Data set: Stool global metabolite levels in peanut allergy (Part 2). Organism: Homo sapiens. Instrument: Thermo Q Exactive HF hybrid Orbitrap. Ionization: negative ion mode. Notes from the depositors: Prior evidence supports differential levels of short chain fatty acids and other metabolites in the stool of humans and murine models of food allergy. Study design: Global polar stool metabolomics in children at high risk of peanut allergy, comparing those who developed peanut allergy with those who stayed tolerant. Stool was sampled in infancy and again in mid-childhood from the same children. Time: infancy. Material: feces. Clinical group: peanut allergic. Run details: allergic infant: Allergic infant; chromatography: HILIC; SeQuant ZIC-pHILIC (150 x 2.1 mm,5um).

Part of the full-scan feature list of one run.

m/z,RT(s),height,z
297.1373,190,6.0e4,-
299.6386,190,5.8e4,-
236.5593,190,5.8e4,-
498.2894,190,5.7e4,-
584.3572,190,5.7e4,-
205.0703,190,4.9e4,-
366.1747,192,1.7e5,1
241.6150,192,1.5e5,-
165.0405,192,1.0e5,-
185.1115,192,1.0e5,-
245.0125,192,1.0e5,-
223.1815,192,9.5e4,-
368.1902,192,7.0e4,-
406.1985,192,5.7e4,-
403.2243,192,5.4e4,-
309.0075,193,2.4e5,1
375.1846,193,1.5e5,-
275.0233,193,1.2e5,-
303.1384,193,8.1e4,-
390.2730,193,6.7e4,-
387.1927,193,5.6e4,-
255.0985,193,5.5e4,-
275.6016,193,4.8e4,-
487.2376,193,4.7e4,-
228.0912,193,4.7e4,-
256.9763,193,4.7e4,-
261.1148,195,1.1e5,2
275.1322,195,7.8e4,-
227.1226,195,6.1e4,-
371.0619,195,5.6e4,-
551.3049,195,4.9e4,-
371.6640,195,4.7e4,-
253.5703,197,3.7e5,-
182.0091,197,1.1e5,-
457.1537,197,1.1e5,1
343.1490,197,1.0e5,-
282.1384,197,9.8e4,2
517.2839,197,8.5e4,-
273.5961,197,8.2e4,-
342.1748,197,7.5e4,-
299.0958,197,6.4e4,-
342.2034,197,5.3e4,-
211.1449,198,3.8e5,-
303.0907,198,3.4e5,1
186.0805,198,3.1e5,2
262.1227,198,3.0e5,2
556.3253,198,2.8e5,1
287.0961,198,2.8e5,1
337.1675,198,2.8e5,2
431.2107,198,2.5e5,1
230.9969,198,2.0e5,-
264.1384,198,1.9e5,2
344.6586,198,1.5e5,-
288.6196,198,1.3e5,-
275.6506,198,1.1e5,-
329.2334,198,9.0e4,-
247.1625,198,8.8e4,-
427.2156,198,8.0e4,-
358.1774,198,7.9e4,-
198.0702,198,7.7e4,-
242.6228,198,7.5e4,-
259.0280,198,7.4e4,-
96.9689,198,7.2e4,-
200.0600,198,7.0e4,-
269.0778,198,6.3e4,-
245.0487,198,6.2e4,-
246.5624,198,5.7e4,-
344.1904,198,5.7e4,-
497.3485,198,5.6e4,-
287.1065,198,5.5e4,-
272.6379,198,5.5e4,-
409.2228,198,5.5e4,-
359.1974,198,4.8e4,-
284.6516,198,4.7e4,-
389.2698,200,3.3e5,-
232.0939,200,2.8e5,2
363.1647,200,2.7e5,2
246.0664,200,1.4e5,-
379.2124,200,1.0e5,-
306.9920,200,9.7e4,-
447.3116,200,8.7e4,-
286.6039,200,8.2e4,-
270.1205,200,8.0e4,-
373.1690,200,7.7e4,-
200.1289,200,7.1e4,-
377.1605,200,5.5e4,-
185.1178,200,5.5e4,-
477.2610,200,5.3e4,-
205.5860,200,5.2e4,-
264.1287,200,4.9e4,-
531.2633,200,4.8e4,-
243.1238,200,4.7e4,-
212.0961,202,2.9e5,2
261.0981,202,2.1e5,-
237.0800,202,1.1e5,-
349.1771,202,1.0e5,-
200.0923,202,1.0e5,-
258.1541,202,9.9e4,-
321.1455,202,8.1e4,-
222.0804,202,7.6e4,-
